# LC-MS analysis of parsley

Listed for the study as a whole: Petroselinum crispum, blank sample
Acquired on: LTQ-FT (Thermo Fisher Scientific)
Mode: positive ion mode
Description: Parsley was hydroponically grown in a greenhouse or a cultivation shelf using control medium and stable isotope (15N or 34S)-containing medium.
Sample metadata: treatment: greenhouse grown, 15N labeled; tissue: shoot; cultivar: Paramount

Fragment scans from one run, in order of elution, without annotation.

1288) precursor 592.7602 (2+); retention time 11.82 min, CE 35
226.8403 60%; 296.9846 36%; 371.5723 63%; 501.7055 100%; 574.9174 84%

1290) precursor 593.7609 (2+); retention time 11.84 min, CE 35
251.1265 56%; 410.7692 44%; 445.3829 46%; 1132.2101 100%

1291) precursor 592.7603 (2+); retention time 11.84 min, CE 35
299.1479 76%; 355.0107 64%; 409.2500 100%; 442.9587 62%; 445.3745 49%

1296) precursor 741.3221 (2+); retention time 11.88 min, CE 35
223.2545 34%; 545.0026 100%; 593.0156 72%

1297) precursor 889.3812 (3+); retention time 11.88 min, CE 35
705.3231 89%; 717.0558 100%

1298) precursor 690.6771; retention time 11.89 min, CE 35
315.2037 64%; 481.1922 100%; 482.5298 81%; 523.9085 84%; 524.9981 72%; 542.7778 57%; 569.4450 60%; 609.4208 43%

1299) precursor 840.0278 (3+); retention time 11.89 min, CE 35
705.2208 33%; 708.3737 52%; 749.1525 100%

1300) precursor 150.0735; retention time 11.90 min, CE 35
104.0737 1%; 131.8973 100%

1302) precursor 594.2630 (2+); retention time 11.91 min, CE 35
373.6886 31%; 414.9654 100%

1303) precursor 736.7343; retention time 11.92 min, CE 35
394.2528 31%; 441.2264 36%; 520.8499 26%; 546.6069 100%; 549.1298 31%; 604.3504 40%

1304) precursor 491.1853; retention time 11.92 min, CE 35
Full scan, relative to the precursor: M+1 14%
149.1568 15%; 222.2067 10%; 238.7701 10%; 344.4270 100%; 474.0378 59%

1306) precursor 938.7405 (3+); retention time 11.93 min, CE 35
940.1270 100%

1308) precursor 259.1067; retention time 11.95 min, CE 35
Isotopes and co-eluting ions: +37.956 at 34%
104.9712 100%

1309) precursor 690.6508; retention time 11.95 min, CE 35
472.5256 17%; 529.4054 31%; 541.7943 38%; 543.0843 31%; 591.7959 31%; 609.1480 100%; 644.3110 54%; 645.0406 16%

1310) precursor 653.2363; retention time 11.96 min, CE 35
310.8250 87%; 325.2477 100%; 406.8153 40%; 444.9332 15%; 486.9703 34%; 505.0699 36%; 519.3754 40%; 523.6434 30%; 549.3214 30%; 555.0685 55%; 635.1685 52%

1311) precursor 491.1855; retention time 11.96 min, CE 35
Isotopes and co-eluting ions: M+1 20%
149.1418 82%; 149.7439 100%; 246.2337 81%

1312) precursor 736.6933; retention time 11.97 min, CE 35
297.0623 53%; 395.0087 59%; 410.3495 28%; 544.7499 28%; 547.3320 100%; 550.0147 38%; 629.4945 36%; 638.2308 33%

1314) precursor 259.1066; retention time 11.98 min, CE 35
104.9519 100%

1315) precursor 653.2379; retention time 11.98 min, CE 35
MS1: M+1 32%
238.9312 46%; 273.0780 35%; 285.0827 13%; 297.3088 21%; 302.1324 14%; 310.8772 100%; 322.8498 16%; 325.1109 42%; 369.4289 11%; 376.9997 37%; 435.3747 19%; 486.7613 33%; 505.0659 92%; 520.8588 13%; 555.3050 45%; 578.0454 32%; 589.3177 40%; 591.6918 22%

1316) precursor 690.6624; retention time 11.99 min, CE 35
297.0874 21%; 378.8121 42%; 523.8806 71%; 542.2339 100%; 542.9196 23%; 544.0181 33%; 567.0112 37%; 574.4979 51%; 592.3511 29%; 599.6058 27%; 600.3682 36%; 672.3328 36%

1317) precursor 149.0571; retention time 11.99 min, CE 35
102.9463 5%; 130.9422 100%

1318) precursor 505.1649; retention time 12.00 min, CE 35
149.0313 59%; 225.0870 14%; 253.2834 5%; 255.0922 12%; 272.9928 4%; 285.1930 5%; 294.3618 3%; 338.8777 3%; 341.0401 8%; 343.1503 4%; 356.2217 2%; 357.1942 100%; 375.0753 5%; 402.9157 4%; 405.8330 5%; 444.4503 5%; 461.1539 7%; 487.0884 50%

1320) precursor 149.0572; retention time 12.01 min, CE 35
103.0265 5%; 130.9387 100%

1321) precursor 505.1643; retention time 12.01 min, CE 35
148.9925 57%; 227.0641 7%; 240.9381 3%; 259.1157 4%; 270.7203 5%; 273.1898 2%; 297.2883 6%; 319.1072 5%; 324.8030 2%; 357.2266 100%; 375.0151 7%; 381.2879 4%; 405.1917 6%; 449.3858 20%; 469.1255 17%; 487.2403 23%

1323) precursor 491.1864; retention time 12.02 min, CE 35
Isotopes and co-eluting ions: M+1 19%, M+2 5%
148.9735 100%; 151.0454 3%; 182.9317 3%; 185.1154 2%; 271.0497 1%; 311.1651 1%; 341.1614 1%; 345.0587 3%; 377.1158 1%; 379.0729 1%; 419.0757 2%; 475.0929 4%

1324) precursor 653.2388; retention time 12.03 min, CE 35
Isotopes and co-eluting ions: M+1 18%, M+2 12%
325.0323 59%; 326.3470 33%; 343.9520 77%; 386.4713 73%; 396.8681 21%; 401.4024 31%; 414.1171 22%; 487.1087 69%; 505.8871 100%; 518.9872 22%; 550.0894 26%; 635.9510 31%

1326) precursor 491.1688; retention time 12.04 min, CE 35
148.9355 100%; 219.2044 1%; 239.0224 2%; 325.2213 1%; 361.3926 2%; 455.3142 1%

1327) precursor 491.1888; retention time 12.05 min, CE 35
148.9028 100%; 149.8369 1%; 182.9308 3%; 344.9469 1%; 475.2923 1%

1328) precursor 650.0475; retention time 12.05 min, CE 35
307.3704 30%; 320.8867 72%; 379.1591 94%; 432.1013 36%; 442.1871 42%; 487.7487 28%; 489.1685 100%; 501.9723 17%; 503.0556 41%; 514.3911 32%; 517.9630 23%; 552.0841 21%; 622.8593 50%

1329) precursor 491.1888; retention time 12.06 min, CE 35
148.9392 100%; 182.9894 5%; 344.8815 2%; 475.0761 1%

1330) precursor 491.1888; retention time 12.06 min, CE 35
148.0474 40%; 148.9308 100%; 150.0207 56%; 183.0421 6%; 270.9728 2%; 320.9179 4%; 343.3663 4%; 343.9780 2%; 358.9713 1%; 420.2555 4%; 474.2165 3%; 475.0742 5%

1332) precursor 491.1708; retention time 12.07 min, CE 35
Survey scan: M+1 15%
148.9384 100%; 356.8634 1%; 419.1645 1%

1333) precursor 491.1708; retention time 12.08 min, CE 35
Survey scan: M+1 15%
148.9833 100%; 183.0271 6%; 344.8755 2%

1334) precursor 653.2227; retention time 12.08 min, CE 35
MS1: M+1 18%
207.0722 2%; 225.2713 2%; 240.9313 2%; 243.2732 2%; 258.9302 3%; 271.1727 9%; 288.0569 7%; 288.9377 33%; 293.0198 5%; 306.2618 3%; 307.1756 7%; 311.0516 13%; 321.2058 4%; 324.3708 28%; 325.0018 100%; 342.2980 13%; 342.9882 32%; 417.1734 2%; 431.4290 2%; 433.0182 2%; 433.6536 2%; 473.1137 12%; 486.2893 9%; 486.9771 45%; 504.1934 3%; 504.9676 11%; 555.0849 6%; 635.1254 12%

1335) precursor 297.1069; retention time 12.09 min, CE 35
104.9751 100%; 117.0761 1%; 135.0953 18%; 149.0154 13%; 207.0338 3%; 236.9111 66%; 261.0594 2%; 279.0355 10%

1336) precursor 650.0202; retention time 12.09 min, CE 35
369.4176 25%; 374.3777 48%; 379.9210 58%; 429.8948 39%; 444.7704 37%; 487.0673 64%; 500.1779 19%; 501.9691 98%; 514.1202 85%; 552.5652 24%; 590.2527 100%

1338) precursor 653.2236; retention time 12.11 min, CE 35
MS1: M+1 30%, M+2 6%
241.0049 2%; 252.9428 4%; 258.0801 1%; 261.3179 2%; 271.0714 9%; 275.2173 1%; 288.3478 9%; 289.0278 18%; 292.6942 1%; 297.0815 1%; 306.0562 1%; 306.9337 5%; 310.9663 7%; 324.9266 100%; 342.2681 9%; 343.0124 21%; 415.3596 1%; 431.9808 2%; 472.9697 11%; 490.8661 2%; 504.3116 10%; 505.2371 6%; 555.1202 1%; 596.3961 1%; 634.8289 6%; 635.6047 1%

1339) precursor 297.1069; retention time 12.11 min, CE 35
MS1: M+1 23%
105.0191 100%; 117.1486 2%; 134.9422 39%; 148.9862 8%; 177.0112 2%; 207.0513 4%; 237.0151 66%; 261.1704 3%; 279.0876 12%; 281.1631 3%

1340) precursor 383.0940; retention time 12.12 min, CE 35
172.8388 4%; 185.0021 4%; 203.0526 6%; 231.9965 10%; 236.1154 5%; 236.9771 31%; 245.0273 4%; 248.9211 3%; 261.1652 13%; 263.0019 12%; 266.0667 7%; 280.1413 4%; 321.2961 15%; 322.9921 23%; 346.3008 5%; 347.1454 8%; 365.1494 100%

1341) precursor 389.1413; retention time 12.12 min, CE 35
149.0219 29%; 157.0398 1%; 162.9183 1%; 171.0818 4%; 188.8915 4%; 195.0888 2%; 200.9800 4%; 206.9170 10%; 208.8747 2%; 213.1193 4%; 221.0429 1%; 225.0156 10%; 240.9542 3%; 245.1486 5%; 249.2228 7%; 257.0654 3%; 263.2209 2%; 267.1027 11%; 269.2914 4%; 281.2296 16%; 305.2869 3%; 320.9518 1%; 323.1827 8%; 324.8768 5%; 335.3796 1%; 345.1564 1%; 353.2419 16%; 371.0602 100%

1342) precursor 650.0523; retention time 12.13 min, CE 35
348.7940 53%; 446.4244 30%; 514.4957 59%; 549.7648 46%; 552.1127 100%; 557.6803 70%; 572.0772 43%; 632.0303 45%

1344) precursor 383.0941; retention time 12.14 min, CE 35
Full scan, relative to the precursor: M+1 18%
121.0453 6%; 135.0579 5%; 197.1571 4%; 231.0435 3%; 236.1703 5%; 237.0666 15%; 249.1415 3%; 261.2686 11%; 267.1524 5%; 292.2050 5%; 307.1392 7%; 329.1815 22%; 347.1080 10%; 365.1376 100%

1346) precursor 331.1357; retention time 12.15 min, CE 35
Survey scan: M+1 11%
102.0841 3%; 106.0238 12%; 121.0710 53%; 130.9874 2%; 148.9450 100%; 158.9176 4%; 162.9428 1%; 182.9806 3%; 192.9242 1%; 202.8557 3%; 216.0625 2%; 220.0266 2%; 221.1413 2%; 225.1223 2%; 235.0520 2%; 239.8391 9%; 241.1974 3%; 243.3061 4%; 247.2978 3%; 252.8762 15%; 265.0578 5%; 269.0541 1%; 285.2465 4%; 289.0783 1%; 295.2508 2%; 301.3690 2%; 312.3242 64%; 313.3882 29%

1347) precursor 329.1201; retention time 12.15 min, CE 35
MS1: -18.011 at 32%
99.1014 1%; 118.0039 3%; 127.1503 3%; 131.0255 11%; 138.0506 3%; 147.1539 7%; 149.0728 100%; 181.1762 32%; 182.8557 6%; 187.1473 3%; 188.8633 1%; 204.8624 2%; 206.2439 3%; 224.0793 4%; 227.1796 4%; 238.1110 14%; 238.9276 10%; 240.0237 4%; 251.0241 18%; 252.8982 49%; 254.8890 3%; 256.2580 4%; 269.2498 3%; 271.0328 2%; 272.1159 2%; 293.0937 5%; 311.1453 26%

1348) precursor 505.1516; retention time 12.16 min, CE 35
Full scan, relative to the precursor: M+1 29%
148.9325 100%; 195.0016 1%; 273.2350 4%; 312.2236 4%; 325.0229 2%; 336.8217 2%; 356.9284 5%; 367.0068 2%; 385.0054 4%; 406.8029 5%; 487.3368 7%

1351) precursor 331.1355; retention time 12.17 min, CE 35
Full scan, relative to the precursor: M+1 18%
99.0354 4%; 103.0427 4%; 106.0992 6%; 120.8619 27%; 131.0405 8%; 141.0717 1%; 146.9751 4%; 149.0917 100%; 182.0267 3%; 188.0788 1%; 240.2030 2%; 253.1729 1%; 255.0388 7%; 264.9672 1%; 268.3228 3%; 270.3343 3%; 285.2265 1%; 295.2382 2%; 301.0427 1%; 302.2257 2%; 312.3469 47%; 313.3223 27%

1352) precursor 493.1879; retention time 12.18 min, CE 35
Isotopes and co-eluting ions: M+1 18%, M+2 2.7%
148.8683 100%; 149.9465 30%; 183.1970 7%; 184.0221 7%; 266.0135 2%; 284.2373 2%; 297.2302 2%; 298.0114 1%; 344.7500 8%; 346.0666 11%; 361.0250 4%; 362.2084 10%; 379.2247 7%; 380.1468 6%

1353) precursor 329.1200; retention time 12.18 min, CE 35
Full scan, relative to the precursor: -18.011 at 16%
99.1083 6%; 104.8994 5%; 112.8979 7%; 129.0685 6%; 131.0164 23%; 144.8653 13%; 146.9233 6%; 149.0178 91%; 177.0879 15%; 181.0233 66%; 187.7934 8%; 196.9068 15%; 201.0589 8%; 209.1446 8%; 212.8152 7%; 227.1980 6%; 238.0816 98%; 239.1147 25%; 247.1677 7%; 251.0163 34%; 252.9495 100%; 254.8881 11%; 257.1139 12%; 283.2492 17%; 285.3420 20%; 292.7596 9%; 311.1923 95%; 314.1640 8%

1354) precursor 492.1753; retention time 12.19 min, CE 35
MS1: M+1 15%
146.9754 10%; 147.9796 9%; 149.0582 20%; 149.9480 19%; 182.9608 15%; 265.0709 22%; 269.7141 8%; 296.3133 23%; 343.0364 15%; 359.9042 23%; 361.0838 100%; 378.1011 26%; 379.0757 60%; 420.1140 12%; 473.2576 7%; 474.1156 13%; 475.9578 10%

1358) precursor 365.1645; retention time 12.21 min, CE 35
131.0826 2%; 147.0748 3%; 148.9283 3%; 164.8813 4%; 172.9915 4%; 183.0276 6%; 184.9049 7%; 192.0553 3%; 193.1946 2%; 201.0118 5%; 203.1579 18%; 205.0130 6%; 217.1780 15%; 274.1399 100%; 275.1832 13%; 283.1675 6%; 305.1750 35%; 323.2010 6%; 347.0858 57%; 350.1352 6%

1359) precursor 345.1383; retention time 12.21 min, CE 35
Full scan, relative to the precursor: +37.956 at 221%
129.0280 2%; 135.0100 2%; 146.9500 10%; 165.0173 10%; 182.9870 100%; 326.3065 2%; 327.0576 1%
